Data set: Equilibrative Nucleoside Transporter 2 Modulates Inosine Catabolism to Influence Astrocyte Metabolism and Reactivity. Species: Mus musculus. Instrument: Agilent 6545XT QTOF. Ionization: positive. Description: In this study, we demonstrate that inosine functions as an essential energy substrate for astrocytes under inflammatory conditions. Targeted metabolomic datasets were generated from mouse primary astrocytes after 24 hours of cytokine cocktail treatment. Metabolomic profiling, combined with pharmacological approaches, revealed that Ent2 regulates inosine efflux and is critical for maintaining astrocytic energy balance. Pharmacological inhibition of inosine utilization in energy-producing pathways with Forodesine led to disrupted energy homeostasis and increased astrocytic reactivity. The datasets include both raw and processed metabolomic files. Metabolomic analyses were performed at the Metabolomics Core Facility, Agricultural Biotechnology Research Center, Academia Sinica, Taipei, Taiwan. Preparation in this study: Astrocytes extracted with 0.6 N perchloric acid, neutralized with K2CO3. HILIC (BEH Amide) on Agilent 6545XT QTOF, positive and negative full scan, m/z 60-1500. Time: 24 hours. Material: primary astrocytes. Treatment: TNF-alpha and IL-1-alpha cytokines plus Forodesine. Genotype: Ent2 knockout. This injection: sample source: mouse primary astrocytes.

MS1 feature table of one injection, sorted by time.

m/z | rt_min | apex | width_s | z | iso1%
659.285 | 0.80 | 1.1e3 | 2 | - | -
686.357 | 0.81 | 1.5e3 | 2 | 1 | 35
628.192 | 0.81 | 8.1e2 | 3 | - | -
727.382 | 0.81 | 7.7e2 | 2 | - | -
669.329 | 0.81 | 5.3e2 | 2 | - | -
139.094 | 0.81 | 2.9e2 | 4 | - | -
485.289 | 0.82 | 1.3e3 | 2 | - | -
313.273 | 0.82 | 1.3e3 | 2 | - | -
548.299 | 0.82 | 1.2e3 | 3 | - | -
207.032 | 0.82 | 1.2e3 | 2 | - | -
281.050 | 0.82 | 1.1e3 | 3 | - | -
445.119 | 0.82 | 1.1e3 | 3 | 1 | 38
480.156 | 0.82 | 8.6e2 | 2 | - | -
559.275 | 0.82 | 8.3e2 | 2 | - | -
167.055 | 0.82 | 8.2e2 | 3 | - | -
389.111 | 0.82 | 7.4e2 | 2 | - | -
228.195 | 0.82 | 6.8e2 | 9 | - | -
109.101 | 0.82 | 5.0e2 | 9 | - | -
299.081 | 0.82 | 4.4e2 | 2 | - | -
437.192 | 0.83 | 9.2e2 | 2 | - | -
149.045 | 0.83 | 8.5e2 | 2 | - | -
392.254 | 0.83 | 8.2e2 | 2 | - | -
352.321 | 0.83 | 6.4e2 | 2 | - | -
135.081 | 0.84 | 1.4e3 | 5 | - | -
281.137 | 0.84 | 1.3e3 | 3 | - | -
606.941 | 0.84 | 5.5e2 | 11 | - | -
107.086 | 0.84 | 4.9e2 | 3 | - | -
604.944 | 0.84 | 1.1e3 | 8 | - | -
957.888 | 0.84 | 9.7e2 | 8 | - | -
955.890 | 0.84 | 8.0e2 | 7 | - | -
725.920 | 0.84 | 7.8e2 | 7 | - | -
142.122 | 0.84 | 4.1e2 | 12 | - | -
295.118 | 0.84 | 3.9e2 | 2 | - | -
1078.864 | 0.84 | 3.3e2 | 4 | - | -
485.964 | 0.85 | 1.2e3 | 9 | - | -
719.928 | 0.85 | 1.1e3 | 7 | - | -
838.908 | 0.85 | 8.2e2 | 7 | - | -
372.976 | 0.85 | 7.9e2 | 8 | - | -
602.947 | 0.85 | 6.1e2 | 8 | - | -
1076.867 | 0.85 | 5.8e2 | 8 | - | -
1191.852 | 0.85 | 3.8e2 | 6 | - | -
251.999 | 0.86 | 1.1e3 | 10 | - | -
840.905 | 0.86 | 7.1e2 | 8 | - | -
489.958 | 0.86 | 7.1e2 | 11 | - | -
1072.872 | 0.86 | 6.7e2 | 7 | - | -
1074.870 | 0.87 | 8.3e2 | 7 | - | -
253.996 | 0.87 | 7.2e2 | 7 | - | -
138.127 | 0.89 | 4.3e2 | 4 | - | -
219.187 | 0.89 | 2.9e2 | 2 | - | -
332.330 | 0.89 | 6.8e2 | 2 | - | -
122.096 | 0.89 | 3.5e2 | 10 | - | -
959.884 | 0.90 | 6.4e2 | 9 | - | -
1193.848 | 0.90 | 3.4e2 | 6 | - | -
246.242 | 0.91 | 1.1e3 | 2 | - | -
842.901 | 0.91 | 4.3e2 | 7 | - | -
953.892 | 0.91 | 3.2e2 | 5 | - | -
340.233 | 0.92 | 1.5e3 | 2 | - | -
716.433 | 0.92 | 1.4e3 | 2 | 2 | 60
103.075 | 0.92 | 9.9e2 | 2 | - | -
289.162 | 0.92 | 9.8e2 | 2 | - | -
465.284 | 0.92 | 9.3e2 | 2 | - | -
284.205 | 0.92 | 8.5e2 | 2 | - | -
251.185 | 0.92 | 7.5e2 | 3 | - | -
59.049 | 0.93 | 1.5e3 | 5 | - | -
692.403 | 0.93 | 1.5e3 | 2 | - | -
516.336 | 0.93 | 1.5e3 | 2 | - | -
540.330 | 0.93 | 1.3e3 | 2 | 2 | 50
560.325 | 0.93 | 1.3e3 | 2 | - | -
696.435 | 0.93 | 1.2e3 | 2 | - | -
736.430 | 0.93 | 1.1e3 | 2 | - | -
393.209 | 0.93 | 1.1e3 | 2 | - | -
421.259 | 0.93 | 1.1e3 | 2 | - | -
262.201 | 0.93 | 1.0e3 | 2 | - | -
518.317 | 0.93 | 9.7e2 | 2 | - | -
437.235 | 0.93 | 9.6e2 | 2 | - | -
738.447 | 0.93 | 9.1e2 | 2 | - | -
443.272 | 0.93 | 9.0e2 | 2 | - | -
481.262 | 0.93 | 8.8e2 | 1 | - | -
560.363 | 0.93 | 8.6e2 | 2 | - | -
399.245 | 0.93 | 7.4e2 | 3 | - | -
525.287 | 0.93 | 7.3e2 | 2 | - | -
218.211 | 0.93 | 7.3e2 | 2 | - | -
371.228 | 0.93 | 5.9e2 | 3 | - | -
345.187 | 0.93 | 5.9e2 | 2 | - | -
390.732 | 0.93 | 5.5e2 | 2 | - | -
630.858 | 0.93 | 5.3e2 | 2 | - | -
586.832 | 0.93 | 4.5e2 | 2 | - | -
472.275 | 0.93 | 4.2e2 | 2 | - | -
349.183 | 0.94 | 8.2e2 | 3 | - | -
124.087 | 0.94 | 3.0e2 | 4 | - | -
124.025 | 0.94 | 1.5e3 | 5 | - | -
82.998 | 0.94 | 1.5e3 | 5 | - | -
101.008 | 0.94 | 7.6e2 | 4 | - | -
143.019 | 0.94 | 6.8e2 | 4 | - | -
163.959 | 0.94 | 6.0e2 | 7 | - | -
398.240 | 0.94 | 4.5e2 | 4 | - | -
158.997 | 0.94 | 3.2e2 | 2 | - | -
84.996 | 0.94 | 2.6e2 | 2 | - | -
305.157 | 0.95 | 1.4e3 | 5 | - | -
473.264 | 0.95 | 8.6e2 | 8 | - | -
